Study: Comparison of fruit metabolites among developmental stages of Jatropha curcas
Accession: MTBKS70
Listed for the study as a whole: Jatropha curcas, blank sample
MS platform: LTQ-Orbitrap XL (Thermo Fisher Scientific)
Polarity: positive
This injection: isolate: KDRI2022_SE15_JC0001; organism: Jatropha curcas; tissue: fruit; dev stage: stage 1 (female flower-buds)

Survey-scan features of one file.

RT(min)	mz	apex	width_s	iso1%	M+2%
6.48	361.134	1.3e5	7	-	-
6.48	367.081	1.3e5	12	-	-
6.48	200.092	1.2e5	10	-	-
6.48	783.217	1.1e5	12	31	-
6.48	354.108	1.0e5	10	-	-
6.48	342.139	9.9e4	7	-	-
6.48	525.166	8.7e4	10	60	-
6.48	362.097	8.3e4	10	-	-
6.51	402.197	5.9e5	8	13	-
6.51	800.303	2.3e5	8	-	-
6.51	116.066	1.3e5	10	-	-
6.51	235.129	1.2e5	10	-	-
6.51	547.145	1.1e5	12	-	-
6.51	448.166	9.4e4	19	-	-
6.51	416.176	8.2e4	8	-	-
6.51	286.212	7.9e4	9	-	-
6.53	159.051	3.6e5	10	-	-
6.53	365.105	2.9e5	15	14	-
6.53	488.197	2.1e5	18	-	-
6.53	832.330	1.5e5	7	-	-
6.53	504.192	1.2e5	10	-	-
6.53	296.134	1.2e5	12	-	-
6.53	384.150	1.1e5	19	-	-
6.53	561.214	8.3e4	7	-	-
6.56	280.085	4.2e5	9	-	-
6.56	162.076	3.0e5	12	-	-
6.56	117.068	2.6e5	9	-	-
6.56	708.256	2.1e5	7	-	-
6.56	620.240	1.1e5	10	-	-
6.56	220.082	1.0e5	18	-	-
6.56	285.118	9.4e4	17	-	-
6.56	981.474	8.8e4	22	98	-
6.56	201.993	8.6e4	21	-	-
6.56	503.208	8.5e4	15	-	-
6.59	462.218	6.1e5	7	13	-
6.59	610.219	5.2e5	10	23	-
6.59	631.148	3.3e5	10	15	-
6.59	128.071	1.9e5	18	-	-
6.59	695.200	1.5e5	7	-	-
6.59	337.161	1.2e5	8	-	-
6.59	462.182	7.9e4	14	-	-
6.62	629.250	5.9e5	7	20	-
6.62	322.150	4.3e5	9	-	-
6.62	340.124	4.1e5	10	12	-
6.62	135.065	4.0e5	10	-	-
6.62	657.245	2.7e5	9	28	-
6.62	219.098	2.2e5	14	-	-
6.62	337.110	1.8e5	9	-	-
6.62	547.235	1.5e5	7	-	-
6.62	236.113	1.3e5	9	-	-
6.62	260.053	1.3e5	9	-	-
6.62	207.061	1.2e5	12	-	-
6.62	674.272	9.3e4	7	-	-
6.62	569.229	9.2e4	12	-	-
6.65	117.055	8.4e5	12	-	-
6.65	543.132	4.8e5	12	19	10
6.65	770.153	1.7e5	10	23	-
6.65	216.123	1.4e5	30	-	-
6.65	192.087	1.2e5	9	-	-
6.65	1015.263	1.2e5	33	-	-
6.65	201.087	9.3e4	9	-	-
6.65	742.159	9.1e4	9	-	-
6.65	527.158	8.5e4	10	-	-
6.68	137.081	7.3e5	12	5	-
6.68	522.203	7.0e5	10	21	-
6.68	231.027	6.5e5	10	6	-
6.68	385.134	6.3e5	8	15	-
6.68	147.065	5.5e5	10	-	-
6.68	249.108	4.4e5	8	-	-
6.68	601.156	3.9e5	8	28	-
6.68	499.088	3.2e5	10	15	-
6.68	300.087	3.2e5	8	-	-
6.68	215.053	2.0e5	8	-	-
6.68	253.128	1.9e5	10	-	-
6.68	291.048	1.7e5	8	-	-
6.68	1032.289	1.5e5	21	44	-
6.68	308.134	1.2e5	10	-	-
6.68	420.102	9.0e4	7	-	-
6.68	839.234	8.6e4	7	-	-
6.68	182.102	8.6e4	5	-	-
6.71	202.107	3.8e5	8	-	-
6.71	238.092	3.8e5	10	-	-
6.71	157.050	3.1e5	8	-	-
6.71	615.135	2.4e5	12	18	-
6.71	119.070	2.2e5	16	-	-
6.71	587.230	2.0e5	8	-	-
6.71	316.082	2.0e5	10	-	-
6.71	404.108	1.8e5	7	-	-
6.71	540.947	1.6e5	18	-	-
6.71	134.045	1.5e5	13	-	-
6.71	246.181	1.3e5	8	-	-
6.71	165.076	1.1e5	13	-	-
6.71	291.119	1.1e5	16	-	-
6.71	166.036	1.0e5	28	-	-
6.71	338.108	1.0e5	8	-	-
6.71	175.060	9.7e4	12	-	-
6.71	132.077	9.7e4	7	-	-
6.71	355.124	9.0e4	15	-	-
6.71	176.055	8.0e4	12	-	-
6.73	146.045	5.0e5	10	-	-
6.73	167.091	3.4e5	11	-	-
6.73	149.081	2.7e5	10	-	-
6.73	131.070	1.7e5	11	-	-
6.73	195.088	1.5e5	55	-	-
6.73	397.092	1.4e5	11	-	-
6.73	143.034	1.3e5	20	-	-
6.73	589.156	1.3e5	10	-	-
6.73	267.107	1.2e5	14	-	-
6.73	324.071	7.9e4	13	-	-
6.76	247.042	5.7e5	16	6	-
6.76	946.325	3.5e5	13	45	14
6.76	310.150	1.9e5	8	-	-
6.76	967.255	1.5e5	13	38	-
6.76	306.049	1.3e5	8	-	-
6.76	173.045	1.0e5	13	-	-
6.76	340.066	9.2e4	15	-	-
6.76	513.067	9.1e4	13	-	-
6.76	487.087	9.1e4	6	-	-
6.76	161.045	8.9e4	16	-	-
6.76	603.135	8.3e4	10	-	-
6.78	138.052	6.1e5	6	-	-
6.78	677.178	4.9e5	18	33	8
6.78	138.060	3.4e5	6	-	-
6.78	138.050	3.0e5	8	-	-
6.78	139.052	2.5e5	9	-	-
6.78	1027.383	2.2e5	9	52	-
6.78	138.061	1.9e5	9	-	-
6.78	138.063	1.5e5	8	-	-
6.78	138.047	1.5e5	8	-	-
6.78	332.077	1.3e5	11	-	-
6.78	192.123	1.2e5	9	-	-
6.78	423.071	9.2e4	13	-	-
6.78	471.096	9.0e4	11	-	-
6.78	608.204	8.6e4	11	-	-
6.81	715.133	4.5e5	14	25	-
6.81	571.235	3.7e5	9	22	-
6.81	176.011	2.7e5	6	-	-
6.81	445.193	2.0e5	8	-	-
6.81	725.235	1.9e5	6	-	-
6.81	659.167	1.5e5	14	29	-
6.81	143.082	1.4e5	13	-	-
6.81	742.261	1.4e5	9	-	-
6.81	356.060	1.1e5	11	-	-
6.81	607.208	9.4e4	8	-	-
6.81	241.155	8.8e4	8	-	-
6.84	218.102	6.0e5	9	8	-
6.84	624.235	3.8e5	9	-	-
6.84	299.160	2.7e5	6	-	-
6.84	645.164	1.6e5	11	-	-
6.84	321.003	1.1e5	8	-	-
6.84	746.328	1.1e5	11	-	-
6.84	425.176	9.1e4	14	-	-
6.86	744.083	4.5e5	10	18	-
6.86	372.545	3.4e5	10	24	-
6.86	1079.371	1.6e5	17	32	-
6.86	914.208	1.3e5	8	-	-
6.86	244.111	1.2e5	10	-	-
6.86	1099.297	1.0e5	20	66	-
6.86	320.109	9.6e4	16	-	-
6.86	201.993	8.8e4	20	-	-
6.86	173.092	8.3e4	10	-	-
6.86	277.013	8.1e4	10	-	-
6.89	112.076	7.4e5	5	6	-
6.89	175.100	2.8e5	8	-	-
6.89	517.224	1.8e5	8	-	-
6.89	157.097	1.6e5	6	-	-
6.89	158.003	1.4e5	20	-	-
6.89	484.117	1.2e5	8	-	-
6.89	242.562	1.2e5	6	-	-
6.89	441.082	1.1e5	15	-	-
6.89	177.087	9.4e4	8	-	-
6.92	129.102	7.7e5	10	7	-
6.92	851.278	7.4e5	8	34	9
6.92	213.064	6.5e5	7	-	-
6.92	176.105	5.2e5	10	-	-
6.92	781.309	2.0e5	10	34	-
6.92	647.251	1.8e5	8	-	-
6.92	1103.399	1.7e5	8	-	-
6.92	1235.442	1.4e5	7	-	-
6.92	473.234	1.1e5	7	-	-
6.92	501.229	1.1e5	8	-	-
6.92	679.277	1.0e5	8	-	-
6.92	561.214	8.5e4	8	-	-
6.92	602.137	8.2e4	7	-	-
6.95	445.113	3.3e5	7	-	-
6.95	131.118	2.3e5	9	-	-
6.95	175.116	1.8e5	10	-	-
6.95	232.129	1.3e5	8	-	-
6.95	651.282	1.0e5	7	-	-
6.95	487.213	7.9e4	10	-	-
6.97	129.055	5.5e5	12	-	-
6.97	206.102	5.3e5	9	-	-
6.97	175.112	4.4e5	15	-	-
6.97	146.045	2.9e5	7	-	-
6.97	233.063	2.3e5	10	-	-
6.97	324.165	1.7e5	7	-	-
6.97	415.103	1.5e5	7	-	-
6.97	429.198	9.3e4	12	-	-
7.00	1078.367	4.0e5	10	-	-
7.00	101.060	3.8e5	13	-	-
